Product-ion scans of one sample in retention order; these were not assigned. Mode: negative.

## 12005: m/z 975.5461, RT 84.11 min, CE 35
307.0443 / 106;
324.9598 / 169;
453.4212 / 225;
591.2139 / 104;
619.2899 / 196;
627.4658 / 277;
675.4635 / 462;
702.7999 / 533;
717.2421 / 54;
801.4326 / 319;
845.2813 / 148;
849.0703 / 220;
885.3376 / 92;
893.5167 / 133;
905.9033 / 1000;
912.8865 / 247;
931.2927 / 38;
943.2198 / 441;
948.4461 / 389;
951.9136 / 317;
953.1607 / 835;
957.2841 / 323

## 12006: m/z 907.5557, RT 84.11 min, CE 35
305.1105 / 193;
453.4510 / 901;
473.6533 / 228;
509.3666 / 392;
515.6187 / 188;
548.3063 / 842;
569.7992 / 547;
589.9810 / 308;
604.4765 / 977;
615.6371 / 294;
659.4824 / 612;
721.5342 / 905;
724.8176 / 389;
780.5534 / 238;
816.2994 / 235;
817.4855 / 165;
819.0342 / 495;
819.7177 / 990;
831.1212 / 163;
847.6517 / 343;
861.0515 / 777;
863.3889 / 290;
865.3638 / 548;
871.2676 / 364;
874.2875 / 312;
884.8030 / 1000;
889.8352 / 345;
890.6719 / 454

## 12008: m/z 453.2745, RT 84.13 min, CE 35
196.9503 / 25;
215.1358 / 11;
255.3222 / 1000;
407.4247 / 30

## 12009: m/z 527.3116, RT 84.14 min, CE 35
453.2728 / 19;
467.4533 / 1000;
483.3022 / 14;
509.6169 / 14;
510.4276 / 10

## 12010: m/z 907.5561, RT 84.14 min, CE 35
363.2309 / 111;
451.1407 / 37;
453.0416 / 749;
453.7669 / 139;
454.4894 / 227;
493.4649 / 46;
577.1685 / 431;
594.9095 / 125;
602.5737 / 184;
618.4439 / 52;
653.4728 / 321;
655.2098 / 303;
665.6938 / 34;
733.5342 / 102;
737.5588 / 101;
761.7341 / 96;
804.4426 / 46;
805.4955 / 50;
815.0797 / 77;
818.7676 / 184;
819.7932 / 187;
853.4584 / 41;
861.7002 / 407;
870.8546 / 60;
877.4108 / 60;
880.2979 / 57;
889.6899 / 1000;
890.7993 / 63

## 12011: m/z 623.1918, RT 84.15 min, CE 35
339.1299 / 63;
459.3084 / 265;
503.1212 / 1000;
576.2425 / 21;
577.3467 / 53;
579.1497 / 21

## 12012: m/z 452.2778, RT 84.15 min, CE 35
196.0500 / 19;
255.2641 / 1000;
406.4543 / 14

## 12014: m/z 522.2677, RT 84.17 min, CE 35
153.0590 / 110;
154.0650 / 11;
171.0462 / 11;
433.3199 / 698;
434.3277 / 1000;
454.4315 / 18

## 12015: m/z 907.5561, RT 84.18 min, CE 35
309.0982 / 40;
452.2787 / 119;
453.3538 / 1000;
454.0157 / 15;
547.3824 / 24;
553.6168 / 56;
573.2266 / 275;
660.3688 / 325;
667.6340 / 39;
681.2269 / 162;
713.1489 / 156;
731.4920 / 98;
745.2255 / 170;
777.6103 / 130;
816.3956 / 62;
818.6125 / 51;
819.5466 / 175;
846.9476 / 172;
861.7170 / 38;
862.6002 / 37;
871.6100 / 54;
888.4424 / 50;
890.9179 / 55;
892.1740 / 45;
893.9572 / 83

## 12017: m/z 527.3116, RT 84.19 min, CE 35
453.2189 / 24;
467.4169 / 1000;
483.4476 / 15;
509.1755 / 10

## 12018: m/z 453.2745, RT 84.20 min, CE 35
197.0403 / 28;
198.1454 / 18;
217.1093 / 13;
255.3116 / 616;
256.2970 / 1000;
409.4414 / 67;
411.1809 / 15;
419.4609 / 12;
437.2600 / 11

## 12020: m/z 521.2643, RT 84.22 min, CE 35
153.0416 / 110;
154.0384 / 15;
171.0389 / 12;
433.3262 / 785;
434.3129 / 1000;
435.2033 / 11;
454.4725 / 33

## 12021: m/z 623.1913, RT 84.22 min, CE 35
339.1516 / 74;
459.2595 / 310;
503.1217 / 1000;
577.3632 / 11;
579.2332 / 19

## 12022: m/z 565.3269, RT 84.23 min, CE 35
279.2316 / 18;
433.1063 / 19;
453.3087 / 15;
469.5322 / 19;
505.4378 / 1000

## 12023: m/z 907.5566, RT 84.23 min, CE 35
453.6935 / 1000;
558.6461 / 250;
600.5138 / 540;
652.1442 / 222;
724.6365 / 430;
820.3514 / 259;
834.1826 / 614;
882.6052 / 90

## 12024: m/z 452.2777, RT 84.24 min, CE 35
196.0833 / 20;
214.0751 / 13;
255.2507 / 1000

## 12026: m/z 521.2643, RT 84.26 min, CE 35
152.9382 / 124;
154.0585 / 15;
433.3483 / 798;
434.3378 / 1000;
454.3752 / 36

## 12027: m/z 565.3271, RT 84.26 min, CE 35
279.1535 / 15;
469.5315 / 10;
505.4042 / 1000;
519.5717 / 14

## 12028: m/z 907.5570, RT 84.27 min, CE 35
357.4131 / 183;
453.6701 / 691;
465.4181 / 196;
552.1221 / 1000;
578.2761 / 116;
640.6852 / 129;
671.1249 / 583;
726.7689 / 300;
770.5125 / 87;
812.3716 / 100;
846.3521 / 152;
862.7658 / 249;
864.7028 / 635;
873.4782 / 585;
890.2842 / 325

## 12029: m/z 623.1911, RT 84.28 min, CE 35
339.0931 / 46;
340.1723 / 17;
459.2733 / 240;
460.2464 / 93;
503.1321 / 1000;
504.1281 / 299;
579.3890 / 11

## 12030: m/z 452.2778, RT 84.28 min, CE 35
196.0944 / 26;
213.9797 / 17;
255.2670 / 1000

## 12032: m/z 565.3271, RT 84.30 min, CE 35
505.3765 / 1000;
547.4639 / 12

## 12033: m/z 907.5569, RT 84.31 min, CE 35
453.4501 / 968;
454.1772 / 420;
478.3663 / 738;
490.1883 / 316;
600.4500 / 474;
647.1124 / 136;
689.2443 / 464;
702.5469 / 215;
727.6898 / 198;
774.4269 / 309;
780.7679 / 245;
785.6904 / 142;
786.3795 / 108;
813.8850 / 185;
820.2208 / 682;
835.1742 / 546;
845.7645 / 217;
849.9757 / 1000;
852.5617 / 310;
862.0365 / 258;
864.1893 / 846;
890.8527 / 151

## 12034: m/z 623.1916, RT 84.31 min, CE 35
339.1238 / 44;
340.2083 / 13;
459.2151 / 217;
460.3727 / 93;
503.1453 / 1000;
504.1010 / 302;
579.1603 / 16

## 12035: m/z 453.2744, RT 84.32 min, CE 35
197.0349 / 30;
215.0926 / 13;
216.1153 / 11;
256.3090 / 1000;
257.2560 / 478;
409.2682 / 35;
411.2332 / 10

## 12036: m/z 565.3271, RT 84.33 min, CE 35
505.5968 / 274;
506.4576 / 1000;
520.4709 / 12

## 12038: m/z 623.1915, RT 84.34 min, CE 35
339.2315 / 42;
340.2434 / 16;
459.2370 / 217;
460.2562 / 108;
503.1231 / 1000;
504.1499 / 335;
579.4567 / 10

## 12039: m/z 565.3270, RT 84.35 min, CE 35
470.3823 / 11;
505.5397 / 221;
506.4944 / 1000;
520.2697 / 13

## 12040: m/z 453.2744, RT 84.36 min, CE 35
196.9666 / 19;
198.0135 / 14;
215.1730 / 18;
217.0677 / 17;
255.2565 / 584;
256.2220 / 1000;
257.2778 / 705;
408.7925 / 12;
409.4533 / 45

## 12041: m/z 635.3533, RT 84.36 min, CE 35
264.0796 / 153;
275.0432 / 97;
282.8826 / 344;
284.0570 / 390;
299.1421 / 284;
327.3337 / 89;
347.3022 / 196;
351.3893 / 95;
393.2747 / 292;
436.7948 / 92;
439.4066 / 274;
449.3341 / 430;
453.4739 / 875;
463.7346 / 388;
480.1946 / 109;
495.2307 / 88;
512.3670 / 164;
515.2554 / 169;
520.6614 / 308;
543.4200 / 241;
550.4138 / 95;
563.8202 / 299;
575.4030 / 343;
589.1511 / 506;
591.0787 / 310;
591.7080 / 241;
597.4765 / 190;
617.2421 / 1000

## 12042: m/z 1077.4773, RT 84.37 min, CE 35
463.5507 / 139;
587.2393 / 298;
609.2909 / 485;
746.5842 / 255;
795.1539 / 129;
859.7655 / 1000;
886.2968 / 352;
893.7382 / 164;
944.5470 / 209;
993.6130 / 175;
1003.0881 / 376;
1051.2136 / 189

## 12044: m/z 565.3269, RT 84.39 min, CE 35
505.3652 / 143;
506.3627 / 1000

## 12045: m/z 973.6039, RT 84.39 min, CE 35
422.2925 / 19;
433.7022 / 14;
451.4778 / 23;
452.4996 / 95;
453.4517 / 1000;
576.1439 / 18;
578.9841 / 15;
630.2580 / 28;
633.8334 / 10;
642.2632 / 13;
761.0983 / 32;
821.2944 / 30;
835.6212 / 71;
839.1493 / 17;
840.2335 / 20;
851.3065 / 15;
853.1252 / 52;
857.4780 / 35;
865.4275 / 25;
881.2230 / 19;
921.3419 / 22;
929.8129 / 20;
941.4744 / 16;
955.3093 / 23

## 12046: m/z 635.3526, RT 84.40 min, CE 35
279.1766 / 54;
289.1693 / 53;
299.0345 / 287;
333.3453 / 156;
350.3782 / 124;
357.0182 / 51;
365.2100 / 173;
380.9478 / 97;
437.3734 / 126;
459.2332 / 48;
467.2037 / 174;
471.3160 / 147;
485.2250 / 122;
499.1961 / 97;
501.5102 / 177;
515.2547 / 356;
519.4615 / 130;
523.5325 / 66;
547.8790 / 73;
571.2108 / 69;
589.0594 / 262;
589.9882 / 287;
593.4798 / 159;
597.4650 / 201;
599.2164 / 195;
606.6963 / 248;
617.2673 / 1000;
633.8433 / 76

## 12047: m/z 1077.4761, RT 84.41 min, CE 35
623.0756 / 1000;
625.4572 / 443;
696.4936 / 145;
721.3640 / 206;
746.9847 / 135;
763.1222 / 656;
764.8511 / 227;
913.5077 / 783;
1008.3661 / 491

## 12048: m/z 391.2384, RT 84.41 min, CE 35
135.1378 / 70;
139.1515 / 28;
147.1010 / 34;
151.0861 / 19;
243.1476 / 54;
255.3056 / 107;
280.9214 / 26;
285.3268 / 66;
287.0047 / 21;
291.2996 / 18;
303.2494 / 328;
305.2891 / 21;
316.9619 / 41;
319.3589 / 45;
327.3212 / 261;
329.2505 / 164;
337.2459 / 179;
345.2464 / 1000;
347.2758 / 739;
353.2713 / 51;
355.3887 / 68;
359.0747 / 63;
371.0305 / 56;
372.8111 / 247;
373.4563 / 654;
374.3287 / 47;
375.2702 / 41;
376.3493 / 33

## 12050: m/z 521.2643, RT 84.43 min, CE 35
153.0294 / 83;
433.2667 / 1000;
453.4490 / 65;
475.3463 / 11

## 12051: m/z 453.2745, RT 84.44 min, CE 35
197.0816 / 31;
215.0462 / 23;
255.2888 / 1000;
256.2859 / 580;
408.4188 / 19

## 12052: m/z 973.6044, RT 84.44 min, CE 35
421.0020 / 16;
453.4873 / 1000;
485.3740 / 22;
739.4276 / 28;
799.4751 / 18;
835.0859 / 17;
838.8951 / 21;
891.6392 / 11;
913.4630 / 39;
927.1768 / 11;
929.0742 / 41;
937.3004 / 25;
950.1379 / 11;
954.8867 / 11;
955.8712 / 35;
958.2161 / 48

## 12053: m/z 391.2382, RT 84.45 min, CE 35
146.9687 / 20;
153.0109 / 55;
184.8586 / 45;
206.0915 / 32;
234.9601 / 28;
275.2289 / 22;
285.2340 / 29;
287.3448 / 25;
289.0211 / 32;
303.2320 / 357;
311.1783 / 37;
317.1883 / 42;
319.1584 / 81;
323.2414 / 52;
327.3590 / 238;
329.3742 / 97;
330.9957 / 20;
337.1579 / 33;
344.7826 / 244;
345.4071 / 1000;
347.2436 / 463;
359.3012 / 74;
360.3268 / 67;
363.2201 / 95;
371.1528 / 25;
373.3380 / 641;
374.3307 / 58;
375.2996 / 47

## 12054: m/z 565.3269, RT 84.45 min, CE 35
309.1418 / 26;
469.5369 / 10;
483.9542 / 16;
505.7083 / 221;
506.6100 / 522;
507.3918 / 1000;
521.4258 / 54;
523.2759 / 26;
535.1221 / 11

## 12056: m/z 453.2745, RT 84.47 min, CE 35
197.0148 / 27;
215.1324 / 20;
255.2433 / 1000;
407.3517 / 38

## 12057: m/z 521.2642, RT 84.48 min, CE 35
153.0380 / 92;
433.2994 / 1000;
453.4395 / 51;
502.5187 / 11

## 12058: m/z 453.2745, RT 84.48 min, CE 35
197.0648 / 17;
215.1053 / 11;
255.3170 / 1000;
256.2834 / 121

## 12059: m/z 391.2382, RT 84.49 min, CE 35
135.1268 / 15;
136.1792 / 15;
152.9803 / 13;
223.8303 / 15;
239.2160 / 12;
243.1601 / 24;
273.1705 / 64;
285.2283 / 74;
289.1617 / 22;
301.1820 / 56;
303.1931 / 262;
318.9377 / 38;
327.3591 / 165;
329.3544 / 113;
332.3845 / 14;
335.2621 / 26;
337.1133 / 92;
345.1443 / 1000;
347.1389 / 417;
350.1995 / 22;
354.4227 / 16;
355.2988 / 36;
359.3528 / 60;
363.1498 / 39;
371.2996 / 52;
373.2860 / 390;
374.3594 / 38;
376.3079 / 58

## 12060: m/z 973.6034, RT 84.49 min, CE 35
441.6939 / 19;
453.3338 / 1000;
527.2713 / 12;
619.5299 / 12;
642.3987 / 27;
643.3231 / 11;
683.3910 / 21;
704.0982 / 15;
715.0961 / 10;
799.2365 / 36;
820.4396 / 22;
821.7961 / 10;
835.4048 / 14;
866.3347 / 17;
875.8843 / 35;
897.7043 / 54;
904.9245 / 13;
929.2466 / 18;
937.1619 / 40;
954.7982 / 15;
955.4951 / 18;
956.8809 / 13

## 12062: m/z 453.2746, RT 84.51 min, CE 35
197.0002 / 31;
215.0949 / 13;
255.2798 / 1000;
407.4407 / 50

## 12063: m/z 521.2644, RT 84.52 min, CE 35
153.0244 / 85;
433.3004 / 1000;
434.3612 / 12;
453.4398 / 39;
502.4516 / 12

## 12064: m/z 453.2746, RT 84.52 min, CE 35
196.9537 / 29;
215.0727 / 15;
255.3027 / 1000;
256.2740 / 446;
408.4148 / 23

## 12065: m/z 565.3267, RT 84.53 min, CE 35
494.5603 / 13;
505.3318 / 110;
506.5041 / 425;
507.3889 / 1000

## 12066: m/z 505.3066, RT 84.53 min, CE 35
225.1872 / 23;
243.1403 / 13;
279.3270 / 1000;
443.7400 / 15;
459.2415 / 19

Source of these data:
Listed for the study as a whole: Petroselinum crispum, blank sample
MS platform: LTQ-FT (Thermo Fisher Scientific)
This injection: organism: Petroselinum crispum; cultivar: Paramount; tissue: root; treatment: cultivation shelf grown, 15N labeled
Title: LC-MS analysis of parsley
